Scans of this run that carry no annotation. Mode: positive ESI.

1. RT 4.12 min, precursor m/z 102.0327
88.0251 100
97.0312 94

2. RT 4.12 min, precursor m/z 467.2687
113.0608 61
125.0946 48
139.0488 40
163.1153 55
180.1106 57
185.1180 45
211.1326 54
231.1320 43
249.1536 46
251.1216 41
270.8925 43
303.2205 41
351.1815 60
352.1823 52
356.0316 53
357.1954 40
366.2618 51
373.1919 42
379.0017 41
379.0907 58
393.1883 41
395.2052 43
402.1514 43
446.7872 48
449.2604 100
450.2690 44
465.2363 87
467.2706 81

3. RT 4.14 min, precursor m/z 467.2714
101.0551 36
121.0456 33
122.0494 32
139.0440 44
143.1099 43
149.0686 36
168.0780 47
205.0987 31
209.1240 32
211.1528 35
223.2101 35
251.1195 31
267.1233 38
310.1727 29
327.1841 37
337.2167 31
351.0452 33
409.2184 33
411.1711 43
413.2578 30
431.2569 29
449.2581 35
449.3131 31
450.2740 66
451.2312 37
458.2853 48
465.2816 43
467.2755 100

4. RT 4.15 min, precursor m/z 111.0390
87.0022 83
97.0292 100
99.0111 92
105.1078 21

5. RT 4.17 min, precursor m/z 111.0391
88.0213 100
99.0111 43
102.0326 41

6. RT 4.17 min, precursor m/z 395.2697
94.9626 15
111.0804 15
118.0854 100
119.0865 12
143.1028 9
173.0131 8
181.0990 14
218.1132 12
233.1370 9
235.9287 9
248.1285 10
267.1687 9
268.0630 11
271.0233 10
278.1833 19
279.1871 8
294.3448 9
319.1576 10
340.0774 8
347.3044 9
377.2245 13
378.2279 9
381.1796 10
387.6849 11
388.1469 12
393.1920 10
393.2275 9
395.2676 10

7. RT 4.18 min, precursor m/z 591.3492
99.0764 7
125.0967 8
128.0692 7
132.0845 9
138.0752 7
140.0703 9
151.0728 8
177.1110 9
191.0854 7
205.0997 14
218.1105 14
237.1486 7
263.1354 7
278.1914 100
279.1959 24
279.2336 7
279.2801 7
281.1836 8
301.0986 7
364.2025 7
393.1881 7
456.0876 8
508.1246 7
541.2339 6
546.1891 7
554.7056 8
575.3167 8
589.3097 12

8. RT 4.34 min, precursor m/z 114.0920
114.0913 100
114.1202 23
114.1521 9

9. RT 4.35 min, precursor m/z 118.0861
100.9512 10
118.0859 100

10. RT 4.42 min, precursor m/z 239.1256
117.0890 22
133.0871 16
163.0746 18
195.0303 25
233.7748 21
239.1235 100

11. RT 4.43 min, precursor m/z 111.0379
88.0232 52
88.0381 62
96.0135 49
99.0105 100
111.0406 31

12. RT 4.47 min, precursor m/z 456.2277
97.0684 20
127.0903 24
139.0746 22
155.0745 18
172.1149 19
186.9265 25
188.2334 29
198.1214 19
215.1202 27
218.1603 23
219.1627 25
222.1571 20
241.2008 32
246.1504 21
263.1098 20
265.1096 19
308.1385 20
359.2196 19
361.1966 18
378.2281 30
403.2565 20
405.1230 22
415.0502 21
419.1914 28
423.2306 19
439.1807 19
441.2495 23
456.2271 100

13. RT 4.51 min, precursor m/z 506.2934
161.0980 45
175.0982 44
177.1322 38
208.1449 66
209.1528 39
227.1268 52
245.1719 61
249.0782 47
259.1456 45
265.1451 43
301.1745 40
305.1411 47
317.1401 48
345.1702 44
346.1903 50
355.1768 41
379.2532 49
391.1686 50
425.2408 39
440.9237 46
442.2814 65
455.3027 41
486.2684 41
487.2640 39
488.2738 42
489.1835 58
491.2698 61
503.2520 100

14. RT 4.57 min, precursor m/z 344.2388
107.0468 25
158.1544 37
163.0760 28
167.1129 26
169.0614 34
181.1232 24
187.1548 44
193.1278 27
195.1359 33
210.1171 30
211.1291 100
249.1881 26
251.2006 25
262.1915 23
281.0105 25
281.2904 26
287.2060 22
291.2019 30
293.2103 23
294.2017 21
303.1893 27
310.1728 33
310.2253 31
311.2415 25
325.1449 27
327.2273 20
334.1464 29
342.2697 36

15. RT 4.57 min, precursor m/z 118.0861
92.8321 14
118.0874 100

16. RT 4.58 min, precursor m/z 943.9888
95.0828 42
188.0779 40
203.0682 44
265.0351 31
273.0432 34
275.0935 31
283.1239 37
325.1055 34
326.1781 48
333.0716 44
335.1392 34
379.1449 31
383.9911 34
391.0979 32
398.9566 54
413.0801 34
436.1364 32
438.1397 31
449.2951 37
529.6926 35
533.4464 35
586.3265 32
602.3875 32
626.3881 35
765.3716 34
787.3892 32
844.1771 47
943.9896 100

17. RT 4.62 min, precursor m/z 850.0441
87.0523 26
131.0675 28
139.0745 32
152.0959 44
173.0797 27
177.1242 32
209.0838 32
210.0910 39
253.0249 25
265.1029 26
321.9302 28
325.1089 25
357.1426 35
450.9567 27
452.2790 26
524.2527 25
526.1890 29
527.0832 30
539.8613 27
546.3007 26
569.1679 31
600.1108 36
636.9399 35
675.9661 28
733.3262 27
781.6426 32
790.4431 39
808.0026 100

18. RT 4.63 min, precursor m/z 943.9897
126.0904 21
151.0850 21
165.0582 21
181.0508 25
247.7497 23
297.1309 21
316.1177 41
346.2531 22
380.2990 22
387.2310 21
429.2470 19
459.0770 20
475.2320 18
516.7918 19
531.2949 18
540.1429 18
561.1102 22
564.1895 17
586.3599 21
603.3047 18
619.2288 22
790.3200 21
809.4526 23
842.6237 18
880.9217 26
909.2668 19
941.1504 18
943.9904 100

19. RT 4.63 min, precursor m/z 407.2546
95.0459 27
139.0502 100
141.1263 18
143.1051 27
181.1632 23
199.1299 9
213.0723 27
217.1454 19
228.1255 25
251.1752 15
261.1816 21
283.1471 16
299.0942 19
326.0953 19
330.1139 16
356.2977 21
363.2053 11
369.1014 7
373.2223 20
375.2529 20
383.0020 12
387.2075 21
388.2644 16
405.2427 19
407.2525 60

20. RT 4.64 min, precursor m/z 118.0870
94.8135 40
99.0447 24
118.0844 100

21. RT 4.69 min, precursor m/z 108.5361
80.0274 32
96.0077 34
98.5111 100

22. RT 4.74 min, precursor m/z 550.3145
123.0440 86
171.1069 66
177.0915 79
191.1161 86
192.1591 74
193.0447 63
194.1428 70
217.1629 67
239.1734 100
262.2138 86
265.1740 63
273.1809 66
300.9191 68
307.2804 70
343.2153 66
346.0089 75
357.1274 97
397.1457 71
434.1870 80
445.2251 74
470.8995 65
487.8519 70
515.2383 70
526.9780 71
527.4877 93
536.5083 70
547.3418 87
548.3003 68

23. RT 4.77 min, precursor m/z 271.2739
151.1535 21
167.1412 4
183.1791 22
237.1947 23
240.2333 82
240.9569 26
241.2409 15
253.8415 13
254.1520 23
254.2502 27
255.2624 13
255.2847 32
256.1653 29
271.2707 100

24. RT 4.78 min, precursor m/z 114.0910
113.0587 20
114.0917 100
114.1223 15

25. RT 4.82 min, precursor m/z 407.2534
77.0431 22
121.0409 40
122.1284 20
137.0958 34
139.0486 33
160.0701 28
201.1463 31
202.1230 38
209.1297 47
233.8933 52
237.0965 22
260.1096 24
262.9419 29
268.9686 51
287.1990 29
329.2151 46
341.2331 27
347.9752 24
370.1983 30
372.2091 25
375.2721 18
381.0476 28
387.2348 20
389.9662 25
393.1683 19
405.2293 25
405.2742 27
407.2526 100

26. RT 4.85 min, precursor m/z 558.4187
89.0567 27
93.0697 26
119.0808 28
124.0805 33
128.1300 32
133.0848 33
156.0886 34
176.1414 24
179.1274 31
200.1214 24
226.9860 30
233.1522 25
233.1784 42
263.1676 25
288.1803 29
306.9669 27
346.1828 24
353.7059 30
358.9218 32
373.1955 38
423.2548 25
442.3649 37
485.3657 23
505.3640 32
525.2734 24
541.3878 60
548.4913 23
558.4130 100

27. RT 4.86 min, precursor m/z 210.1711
88.0456 100
100.0961 71
149.0782 25
152.0321 80
152.1105 87
152.9502 69
169.0406 27
175.0928 80

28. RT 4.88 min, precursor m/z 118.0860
100.9971 13
107.2257 6
118.0877 100

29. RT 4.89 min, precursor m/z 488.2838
93.0716 32
99.0843 25
107.0837 29
109.1009 23
125.0300 23
137.1353 32
161.1256 25
163.1121 22
164.1094 22
168.1114 29
189.1112 24
191.1106 23
208.1447 27
227.1284 100
228.1344 23
233.0731 23
249.1408 21
283.1590 41
312.8461 22
329.1934 21
330.2619 21
332.1251 28
384.2557 25
424.2245 22
435.3143 21
438.0395 22
453.2804 44
457.2514 23

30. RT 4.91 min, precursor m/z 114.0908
81.0139 11
114.0899 100

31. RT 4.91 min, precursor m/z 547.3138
125.0946 100
134.9651 45
135.0875 50
143.1123 55
151.0728 48
171.1122 52
173.1177 38
189.1071 50
190.1199 48
227.1238 53
239.1704 39
249.1316 45
304.8669 51
341.2027 53
347.1452 44
355.2068 50
369.2352 37
376.2588 37
415.2322 50
429.2842 46
475.2408 37
511.2933 53
515.3198 41
527.0011 41
527.3845 38
529.3000 38
545.2994 41
545.3544 50

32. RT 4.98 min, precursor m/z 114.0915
113.9630 13
114.0914 100

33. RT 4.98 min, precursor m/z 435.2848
121.1046 27
135.1314 22
139.0524 30
140.0561 21
157.0861 14
175.1034 15
213.1100 16
238.0894 19
238.9398 15
259.1678 16
297.1172 17
320.1847 12
321.1673 13
352.6896 13
366.8857 16
372.2206 23
375.1835 15
388.1938 16
391.2982 16
401.2308 18
417.1625 19
417.2675 12
417.4874 15
419.1829 19
419.2643 15
432.9493 15
433.2506 22
435.2876 100

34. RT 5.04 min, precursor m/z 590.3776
123.1191 55
143.1076 41
156.1085 47
179.1408 45
189.1116 89
199.0991 61
213.1159 46
217.1045 45
221.8638 48
227.1276 100
245.1407 48
246.0349 69
247.1275 53
277.2177 45
289.1768 60
294.1437 45
319.1826 41
328.1593 49
387.1989 60
400.2560 47
405.0308 43
417.2562 47
440.2853 53
467.2402 56
521.2667 44
539.3607 54
557.3168 47
575.3040 93

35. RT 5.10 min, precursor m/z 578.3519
150.1239 55
165.0174 44
171.1018 42
189.1092 43
213.1129 45
214.1161 100
227.1287 70
280.9038 39
308.1490 46
340.2756 41
352.2606 50
355.2190 59
363.0578 48
373.2274 69
383.1990 40
387.2625 41
402.2185 41
415.2238 44
425.2697 40
485.2083 40
525.3094 42
536.4996 48
541.1232 43
543.3163 73
544.3280 61
551.6714 56
562.3309 50
575.3770 42

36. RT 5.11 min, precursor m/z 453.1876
113.9270 36
125.0635 38
134.0705 24
140.0656 26
171.1369 31
175.0325 22
205.1529 28
207.1051 25
219.9433 30
223.1864 18
249.1882 26
274.8034 34
285.1546 36
298.1429 20
311.1574 30
319.2039 15
355.2406 28
361.2873 19
369.1284 22
384.9266 20
395.2447 24
413.1326 25
414.2971 28
433.2889 19
434.2702 24
435.2940 17
451.2648 22
453.1944 100

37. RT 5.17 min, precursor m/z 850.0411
131.0835 20
139.0816 27
158.9579 24
179.1408 28
197.1293 34
236.9559 36
254.0569 25
314.0113 22
316.1285 20
325.1198 33
379.9427 24
394.1547 21
395.2052 24
403.2086 22
417.0816 20
423.2346 22
538.2507 23
547.1795 24
563.9726 21
593.3513 21
620.2141 21
718.8048 21
744.4527 21
788.0029 21
807.9993 100
808.9990 34
813.9104 22
848.3236 21

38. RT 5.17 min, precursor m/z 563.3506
97.1029 90
135.1199 48
137.0936 45
164.9306 44
165.8868 56
171.1006 46
189.1156 45
205.1216 41
228.1376 44
231.1653 37
245.1471 42
283.0871 43
294.8772 51
329.0170 35
337.1037 42
357.1653 42
369.2162 45
387.2350 72
405.0909 37
407.1100 44
462.7819 37
470.2056 42
491.2876 37
529.2078 39
529.3324 100
544.3002 49
547.5283 39
561.3528 66

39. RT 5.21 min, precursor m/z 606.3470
139.1145 31
155.1068 37
177.1086 37
189.1124 29
213.1147 36
227.1269 96
228.1258 48
311.1786 28
318.9272 56
323.1802 29
369.1859 33
383.2023 46
384.1992 38
385.2234 34
397.2232 32
399.2269 32
401.2191 66
415.2228 35
416.2402 35
419.2365 29
529.2036 30
536.3053 31
553.3000 34
553.3540 39
553.3868 34
571.3119 100
572.3041 38
603.4294 30

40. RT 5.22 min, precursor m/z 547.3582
141.1241 45
143.1029 49
157.0439 54
175.1036 39
177.1271 59
237.1122 45
243.1252 65
249.1758 37
283.1676 41
327.2060 35
357.2332 55
363.2929 50
395.1343 46
395.1857 44
437.0298 48
445.2761 39
465.9695 44
470.4862 37
483.9395 32
487.2864 33
500.4824 52
511.3239 35
512.9539 44
526.9788 49
529.2859 34
544.3221 38
545.2796 45
545.3436 100

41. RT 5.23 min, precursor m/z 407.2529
93.0430 9
97.0645 10
121.0375 17
141.1241 9
181.1313 7
205.1189 10
209.1932 11
221.0888 15
221.1539 9
232.8884 9
287.1489 6
292.8804 7
306.8558 10
307.1624 8
332.1365 7
339.2644 6
343.0906 9
352.8058 6
356.1406 11
367.0614 8
371.2744 7
389.2499 18
390.2496 11
394.3010 6
405.2272 8
405.2592 6
405.3073 6
407.2521 100

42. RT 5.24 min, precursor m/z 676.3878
140.0646 78
154.1032 42
187.0761 42
191.1054 41
203.1505 45
225.1003 56
227.1282 100
245.1369 51
246.1380 53
247.1308 51
259.1330 40
288.9168 41
296.2376 50
345.1483 44
410.2892 49
462.2777 47
471.2497 41
472.2471 42
519.2947 45
541.2762 46
543.1093 53
585.8793 52
593.2355 50
619.3583 41
633.9089 43
643.3799 45
645.3871 43
659.4624 45

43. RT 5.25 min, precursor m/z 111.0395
87.0023 94
88.0222 100
96.0059 94
97.0263 88
100.0286 11

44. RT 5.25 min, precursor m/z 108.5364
87.1897 9
97.5135 63
98.5127 100
98.5331 11
107.0242 68

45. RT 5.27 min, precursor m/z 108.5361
89.5048 47
97.5132 54
98.5101 100

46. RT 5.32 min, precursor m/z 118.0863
99.7047 16
118.0855 100

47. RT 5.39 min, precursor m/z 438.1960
92.9010 20
125.0989 40
139.0486 56
140.0490 23
158.9603 21
164.0762 20
177.1135 35
193.0778 27
199.0316 27
205.8765 19
214.9159 28
226.1838 32
229.1805 21
239.1302 29
266.9087 19
302.1479 22
314.8711 24
318.6533 23
339.2528 32
376.2816 23
382.0337 24
385.8979 28
418.2106 23
423.2627 23
435.2811 28
435.9865 21
436.2916 20
438.1959 100

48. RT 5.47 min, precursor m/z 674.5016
117.0976 54
133.0986 38
197.1152 58
199.1243 54
228.1315 49
237.1548 40
237.1792 38
277.1447 37
291.2140 38
325.1519 46
343.2264 45
345.1701 41
347.1489 45
357.9809 39
375.1913 38
385.8357 40
399.2145 48
407.3304 54
446.0939 40
461.1666 42
565.1390 41
591.2078 46
601.4264 39
617.3307 52
635.1600 39
653.3397 43
658.4941 44
674.5054 100

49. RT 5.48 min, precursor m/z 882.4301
142.8960 42
173.0785 37
217.1132 33
301.0365 51
312.1644 44
317.1648 38
327.1588 35
337.1071 37
352.2604 39
365.1971 44
385.9294 39
433.2111 36
465.1025 40
475.2928 37
527.3297 37
541.3172 36
611.4031 35
629.0574 33
640.3611 38
699.3719 38
704.3911 41
734.9851 48
753.9528 35
862.8361 40
865.4724 58
866.3967 43
879.5004 100
882.4282 42

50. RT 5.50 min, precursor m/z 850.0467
232.9186 26
276.9761 26
278.1452 28
354.2484 27
355.1919 26
395.9366 36
430.2610 27
469.2491 42
471.9487 38
511.2845 29
552.9562 27
557.0494 28
571.1713 37
611.4083 28
637.2362 28
675.9664 35
725.2041 27
761.4006 30
770.9199 36
799.3045 37
807.9885 100
808.0345 51
808.1301 39
808.9998 39
809.3739 32
831.4820 37
835.5126 32
847.4522 32

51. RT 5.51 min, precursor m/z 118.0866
91.0556 16
100.9752 15
118.0845 100

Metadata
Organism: Homo sapiens
Instrument: maXis
Study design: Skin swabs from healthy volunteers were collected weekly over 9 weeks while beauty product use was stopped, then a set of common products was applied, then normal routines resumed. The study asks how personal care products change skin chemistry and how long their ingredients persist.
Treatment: common beauty products applied
Material: skin swab, Arm
Time: week 6.5
Clinical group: healthy
Method: C18 positive ESI, maXis Q-TOF
Data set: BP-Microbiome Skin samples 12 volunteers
